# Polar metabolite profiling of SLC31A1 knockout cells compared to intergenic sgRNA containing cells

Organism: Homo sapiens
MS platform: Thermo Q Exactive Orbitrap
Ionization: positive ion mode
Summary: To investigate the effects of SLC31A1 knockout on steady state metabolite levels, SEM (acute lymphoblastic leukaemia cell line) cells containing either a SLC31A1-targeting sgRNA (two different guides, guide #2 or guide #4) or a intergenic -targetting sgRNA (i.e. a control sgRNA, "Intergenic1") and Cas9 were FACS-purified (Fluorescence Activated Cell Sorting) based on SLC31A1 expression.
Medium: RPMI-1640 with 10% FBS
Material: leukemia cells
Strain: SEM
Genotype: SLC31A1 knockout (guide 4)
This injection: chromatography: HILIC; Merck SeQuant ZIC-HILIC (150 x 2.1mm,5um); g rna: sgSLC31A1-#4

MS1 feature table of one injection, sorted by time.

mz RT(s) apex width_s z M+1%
133.097 763 3.8e5 17 - -
988.586 764 2.2e5 21 - -
424.101 767 3.7e5 12 - -
376.048 767 2.3e5 29 - -
341.047 769 4.7e5 24 - -
331.027 769 4.4e5 14 - -
309.045 771 4.1e5 13 - -
345.042 772 2.4e5 17 - -
292.066 773 5.6e5 22 - -
227.103 774 1.6e6 58 1 14
988.645 775 2.6e5 6 - -
368.082 776 4.6e5 16 - -
161.128 778 9.2e5 20 1 12
144.102 778 5.6e5 21 - -
373.037 778 4.6e5 15 1 15
988.762 779 2.7e5 23 - -
523.998 781 1.9e6 15 1 12
284.060 781 2.9e5 84 - -
586.993 781 2.3e5 16 - -
361.037 782 3.5e5 16 - -
545.965 782 2.7e5 16 1 37
988.820 782 2.4e5 15 - -
339.055 783 4.6e5 13 - -
256.045 783 3.5e5 27 - -
988.527 783 2.5e5 18 - -
213.000 785 5.5e5 12 - -
216.106 785 3.1e5 36 - -
277.199 787 2.9e5 380 - -
278.087 788 1.0e6 12 1 11
289.139 789 1.3e6 23 1 13
155.107 791 3.8e5 478 - -
333.043 791 2.9e5 27 - -
257.113 792 6.0e5 59 - -
247.166 792 4.3e5 218 - -
219.097 792 3.3e5 34 - -
250.038 794 3.4e5 13 - -
340.066 798 2.5e5 18 - -
287.123 801 2.5e5 66 - -
136.062 805 4.3e5 12 - -
279.034 806 4.5e5 12 - -
301.016 807 5.0e5 14 - -
373.160 809 3.0e5 27 1 21
216.632 811 3.1e5 18 - -
136.062 813 3.9e5 25 - -
212.019 813 3.1e5 13 - -
339.055 813 2.3e5 14 - -
246.181 814 1.5e6 20 - -
356.082 814 2.2e5 15 - -
331.027 816 4.4e5 13 - -
203.103 823 2.5e5 103 - -
176.092 825 1.1e6 38 1 9
147.113 825 1.1e6 18 1 8
194.102 826 2.4e5 40 - -
130.086 827 1.0e6 18 1 6
212.085 827 3.5e5 59 - -
154.124 827 2.4e5 19 - -
90.094 828 3.2e5 18 - -
304.066 829 1.5e6 12 1 12
555.146 829 1.1e6 12 1 21
665.127 829 8.8e5 9 1 23
275.123 829 5.5e5 44 - -
286.055 829 4.8e5 13 - -
194.045 829 4.4e5 14 1 10
492.182 829 4.0e5 12 1 21
258.060 829 3.3e5 14 - -
360.032 831 2.1e6 12 1 21
425.140 831 6.6e5 12 1 17
276.071 831 5.5e5 12 - -
212.056 831 4.1e5 14 - -
287.051 831 2.4e5 15 - -
441.134 832 2.5e5 13 - -
189.087 833 8.8e5 29 - -
212.087 833 3.1e5 34 - -
102.055 841 1.8e6 32 - -
136.062 841 3.2e5 11 - -
172.133 846 1.3e6 359 - -
243.097 846 4.0e5 55 - -
317.061 851 3.9e5 13 1 19
130.097 852 9.9e5 7 - -
70.065 852 3.3e5 7 - -
175.111 853 5.9e5 11 - -
279.159 854 2.2e5 405 - -
305.134 855 5.9e5 22 - -
175.058 855 3.9e5 19 - -
183.076 855 3.3e5 51 - -
185.118 855 2.6e5 11 - -
136.062 856 3.6e5 85 - -
175.182 856 2.9e5 9 - -
175.127 858 7.9e5 21 - -
175.125 858 6.8e5 16 - -
185.136 858 4.0e5 21 - -
185.134 859 3.2e5 16 - -
75.075 859 2.3e5 9 - -
184.130 860 7.5e5 20 - -
116.071 860 7.0e5 21 - -
386.206 860 4.8e5 19 1 16
197.101 860 2.7e5 16 - -
191.164 860 2.6e5 482 - -
158.092 861 2.2e6 23 1 7
130.097 861 1.7e6 13 1 5
138.105 861 7.0e5 22 - -
70.065 861 4.8e5 14 - -
176.116 862 1.7e6 21 - -
175.112 862 7.1e5 15 - -
167.104 862 6.1e5 21 - -
75.075 865 2.3e5 7 - -
112.087 869 2.8e5 62 - -
102.055 884 1.7e6 17 - -
189.135 885 5.9e5 18 1 8
120.065 888 1.2e6 32 - -
180.087 907 2.3e6 81 - -
120.066 907 1.3e6 138 - -
146.165 907 4.6e5 75 - -
205.082 910 7.5e5 30 - -
102.055 911 1.7e6 99 - -
262.888 933 5.7e5 19 - -
284.870 933 2.2e5 21 - -
257.933 935 1.6e6 18 - -
342.854 935 3.0e5 18 - -
212.085 935 2.9e5 204 - -
212.087 935 2.7e5 189 - -
337.899 936 1.2e6 17 - -
276.195 942 1.5e6 453 - -
172.133 956 1.3e6 60 - -
241.154 957 2.9e5 451 - -
230.027 968 2.2e5 176 - -
161.096 975 2.3e5 399 - -
327.008 982 3.8e5 493 - -
117.066 1000 3.7e5 36 - -
102.055 1003 1.4e6 28 - -
147.076 1009 1.1e6 29 1 5
177.087 1016 3.7e5 40 - -
180.087 1021 1.0e6 51 - -
128.953 1022 7.0e5 37 - -
172.133 1026 1.1e6 16 - -
261.121 1026 4.5e5 118 - -
152.047 1034 1.3e6 61 - -
89.107 1041 5.8e5 66 - -
72.081 1042 9.0e5 73 - -
152.047 1049 1.2e6 30 - -
102.055 1050 8.0e5 17 - -
250.051 1051 6.8e5 120 - -
143.040 1052 5.8e5 144 - -
105.066 1053 3.9e5 25 - -
172.133 1055 1.1e6 28 - -
374.903 1056 3.0e5 67 - -
135.076 1057 4.0e5 25 - -
193.095 1057 2.7e5 42 - -
405.199 1069 2.4e5 67 - -
194.115 1070 5.7e5 39 - -
130.958 1070 3.7e5 4 - -
316.188 1073 3.6e5 47 - -
128.992 1075 8.2e5 7 - -
128.937 1076 3.3e5 24 - -
128.941 1077 3.3e5 23 - -
128.913 1078 8.5e5 7 - -
286.928 1078 3.1e5 9 - -
169.949 1079 6.0e5 21 - -
248.931 1079 2.9e5 17 - -
128.947 1081 1.3e6 13 - -
466.841 1081 1.0e6 14 - -
128.962 1081 8.2e5 16 - -
656.801 1081 6.3e5 15 - -
667.791 1081 5.4e5 13 - -
509.849 1081 4.5e5 17 - -
140.068 1081 3.7e5 17 - -
235.012 1081 3.4e5 23 - -
316.920 1081 3.4e5 16 - -
655.329 1081 3.3e5 16 - -
606.293 1081 3.2e5 17 - -
526.883 1082 2.1e6 20 - -
276.914 1082 1.6e6 21 - -
782.773 1082 1.6e6 17 - -
234.908 1082 8.5e5 21 - -
539.847 1082 8.1e5 17 - -
954.683 1082 6.7e5 17 - -
937.774 1082 6.1e5 16 - -
488.841 1082 5.7e5 18 - -
583.810 1082 5.6e5 16 - -
886.763 1082 4.7e5 16 - -
866.756 1082 4.6e5 14 - -
674.836 1082 4.6e5 17 - -
528.855 1082 4.4e5 14 - -
487.867 1082 4.1e5 18 - -
824.764 1082 3.6e5 11 - -
709.782 1082 3.6e5 16 - -
835.755 1082 3.6e5 13 - -
862.809 1082 3.5e5 17 - -
939.747 1082 3.2e5 17 - -
488.869 1082 2.8e5 16 - -
104.008 1082 2.7e5 17 - -
73.196 1082 2.4e5 10 - -
128.993 1083 1.9e6 22 - -
623.827 1083 1.2e6 14 - -
665.819 1083 1.1e6 16 - -
685.827 1083 1.1e6 14 - -
128.945 1083 1.1e6 9 - -
519.839 1083 8.8e5 13 - -
826.738 1083 8.7e5 16 - -
718.801 1083 8.5e5 11 - -
610.864 1083 7.8e5 18 - -
603.820 1083 7.6e5 16 - -
875.773 1083 6.6e5 17 - -
950.737 1083 6.5e5 15 - -
948.764 1083 6.2e5 15 - -
729.791 1083 5.1e5 14 - -
959.754 1083 5.1e5 13 - -
793.764 1083 4.7e5 13 - -
234.933 1083 4.0e5 16 - -
908.745 1083 3.6e5 9 - -
762.763 1083 3.2e5 14 - -
918.266 1083 3.2e5 8 - -
677.310 1083 2.9e5 17 2 131
815.746 1083 2.8e5 17 - -
812.302 1083 2.7e5 14 - -
968.774 1084 1.4e6 18 1 25
711.755 1084 1.4e6 14 - -
707.810 1084 1.1e6 13 - -
678.767 1084 1.1e6 14 - -
928.756 1084 1.1e6 17 - -
696.818 1084 1.0e6 16 - -
864.782 1084 8.9e5 15 - -
561.828 1084 8.6e5 15 - -
645.809 1084 6.5e5 15 - -
895.783 1084 6.2e5 14 - -
477.846 1084 5.1e5 14 - -
813.774 1084 3.9e5 17 - -
855.764 1084 3.4e5 21 - -
888.738 1084 2.9e5 15 1 73
970.744 1084 2.8e5 15 - -
559.855 1084 2.6e5 17 - -
686.329 1084 2.4e5 14 - -
510.850 1084 2.4e5 23 - -
72.758 1084 2.3e5 17 - -
764.736 1085 2.3e6 16 - -
720.773 1085 2.2e6 16 - -
884.792 1085 2.1e6 16 - -
354.895 1085 2.0e6 18 - -
760.791 1085 1.7e6 16 1 10
605.792 1085 1.5e6 15 - -
780.801 1085 1.3e6 13 - -
804.757 1085 1.2e6 16 - -
169.980 1085 1.1e6 20 - -
694.845 1085 1.1e6 20 - -
625.785 1085 1.1e6 16 - -
742.755 1085 1.0e6 15 1 20
769.809 1085 1.0e6 15 - -
811.801 1085 9.8e5 14 - -
612.836 1085 9.4e5 16 - -
550.837 1085 8.5e5 14 - -
572.805 1085 8.0e5 14 - -
791.791 1085 7.5e5 16 - -
833.783 1085 6.9e5 10 - -
687.800 1085 6.9e5 11 - -
435.855 1085 5.7e5 15 - -
870.700 1085 5.2e5 14 - -
84.963 1085 5.2e5 15 - -
601.846 1085 5.1e5 18 - -
817.719 1085 4.9e5 11 - -
932.702 1085 4.9e5 14 - -
758.817 1085 4.6e5 13 - -
497.855 1085 4.4e5 16 - -
739.311 1085 3.9e5 17 - -
170.950 1085 3.7e5 21 - -
771.782 1085 3.4e5 22 - -
837.719 1085 3.2e5 20 - -
526.831 1085 3.1e5 18 - -
102.974 1085 3.0e5 16 - -
616.814 1085 2.9e5 17 - -
712.256 1085 2.7e5 20 - -
976.664 1085 2.7e5 21 - -
896.284 1085 2.5e5 9 - -
635.321 1085 2.4e5 6 - -
877.746 1085 2.3e5 15 - -
844.773 1086 1.4e6 14 - -
212.033 1086 1.4e6 26 - -
581.837 1086 1.1e6 16 - -
731.750 1086 1.1e6 16 - -
990.757 1086 1.1e6 16 1 20
541.819 1086 1.0e6 13 - -
727.819 1086 9.7e5 16 - -
213.110 1086 9.3e5 23 - -
643.837 1086 8.7e5 15 - -
778.827 1086 7.9e5 17 - -
917.765 1086 6.1e5 16 - -
897.755 1086 4.7e5 15 - -
842.800 1086 4.6e5 18 - -
213.146 1086 4.0e5 23 - -
740.782 1086 3.7e5 14 - -
926.783 1086 3.5e5 18 - -
770.311 1086 3.1e5 14 - -
320.904 1086 3.0e5 17 - -
157.084 1086 2.8e5 26 - -
582.339 1086 2.8e5 13 - -
700.766 1086 2.7e5 11 - -
381.903 1086 2.2e5 20 - -
800.810 1087 2.3e6 18 - -
128.914 1087 1.9e6 18 - -
698.764 1087 1.6e6 18 - -
749.800 1087 9.5e5 14 - -
634.818 1087 8.7e5 16 - -
784.733 1087 5.7e5 15 - -
979.765 1087 4.5e5 14 - -
413.860 1087 3.7e5 9 - -
426.868 1087 3.7e5 18 - -
848.717 1087 3.5e5 18 - -
466.855 1087 3.1e5 14 - -
252.025 1087 3.1e5 28 - -
519.822 1087 2.7e5 13 - -
274.787 1087 2.5e5 21 - -
907.274 1087 2.4e5 13 2 154
823.294 1087 2.4e5 15 2 152
972.718 1087 2.3e5 13 - -
708.311 1087 2.3e5 13 - -
398.884 1089 1.0e6 21 - -
499.827 1089 1.0e6 15 - -
128.961 1089 9.6e5 21 - -
274.935 1089 5.9e5 20 - -
853.791 1089 5.9e5 17 - -
802.782 1089 5.3e5 13 - -
910.719 1089 3.8e5 14 - -
209.972 1089 3.6e5 21 - -
615.812 1089 3.4e5 16 - -
721.776 1089 3.2e5 11 - -
751.772 1089 3.1e5 13 - -
929.759 1089 2.7e5 14 - -
136.062 1090 3.5e5 266 - -
594.832 1090 2.8e5 16 - -
885.793 1090 2.8e5 17 - -
697.320 1090 2.7e5 13 - -
236.072 1090 2.3e5 29 - -
166.975 1091 3.9e5 29 - -
946.791 1091 3.3e5 17 - -
128.967 1091 3.1e5 7 - -
801.813 1091 2.6e5 20 - -
113.071 1092 2.3e5 27 - -
144.927 1093 2.1e6 5 - -
128.991 1093 1.2e6 17 - -
180.964 1093 5.3e5 37 - -
84.963 1093 2.8e5 7 - -
128.970 1093 2.7e5 16 - -
140.971 1097 4.2e5 24 - -
128.916 1098 6.7e5 7 - -
128.994 1100 4.4e5 7 - -
78.956 1101 1.0e6 6 - -
292.882 1101 2.3e5 12 - -
356.855 1102 1.7e6 12 - -
160.901 1102 1.4e6 3 - -
462.820 1102 6.8e5 12 - -
502.812 1102 3.9e5 12 - -
568.783 1102 3.3e5 10 - -
396.848 1104 1.1e6 12 - -
334.874 1104 4.0e5 12 - -
418.856 1104 2.8e5 13 - -
268.902 1104 2.8e5 13 - -
440.838 1104 2.5e5 12 - -
224.912 1105 3.0e5 12 - -
184.920 1107 1.9e6 13 - -
162.899 1107 1.4e6 6 - -
412.822 1107 4.6e5 11 - -
478.794 1107 3.5e5 9 - -
78.956 1108 2.2e6 18 - -
306.858 1108 1.2e6 12 1 3
372.829 1108 6.2e5 12 - -
266.865 1110 1.9e6 14 1 2
428.796 1110 2.9e5 14 - -
200.894 1111 8.5e5 16 - -
158.154 1111 2.2e5 116 - -
160.181 1111 2.2e5 113 - -
129.139 1112 7.0e5 176 - -
388.803 1112 3.5e5 28 - -
322.832 1113 6.7e5 23 - -
96.928 1113 4.1e5 7 - -
243.981 1113 3.8e5 23 - -
282.839 1114 1.1e6 18 1 2
216.868 1114 3.4e5 14 - -
338.806 1115 3.6e5 18 - -
298.813 1117 4.6e5 14 - -
252.049 1117 3.7e5 47 - -
332.162 1117 3.3e5 46 - -
277.095 1117 2.5e5 30 - -
404.777 1117 2.4e5 20 - -
210.089 1118 2.3e5 26 - -
251.054 1120 3.3e5 42 - -
171.113 1130 2.1e6 13 - -
290.884 1130 7.0e5 26 - -
168.946 1130 4.8e5 5 - -
356.855 1134 3.2e5 27 - -
412.822 1134 2.4e5 20 - -
171.113 1141 2.2e6 13 - -
152.047 1141 1.2e6 53 - -
72.081 1142 6.3e5 117 - -
274.910 1142 5.5e5 33 - -
396.848 1142 2.3e5 23 - -
228.196 1146 2.3e5 98 - -
234.918 1147 7.1e5 34 - -
340.882 1147 2.5e5 20 - -
89.107 1148 4.3e5 106 - -
155.107 1148 2.7e5 104 - -
152.047 1154 1.3e6 21 1 7
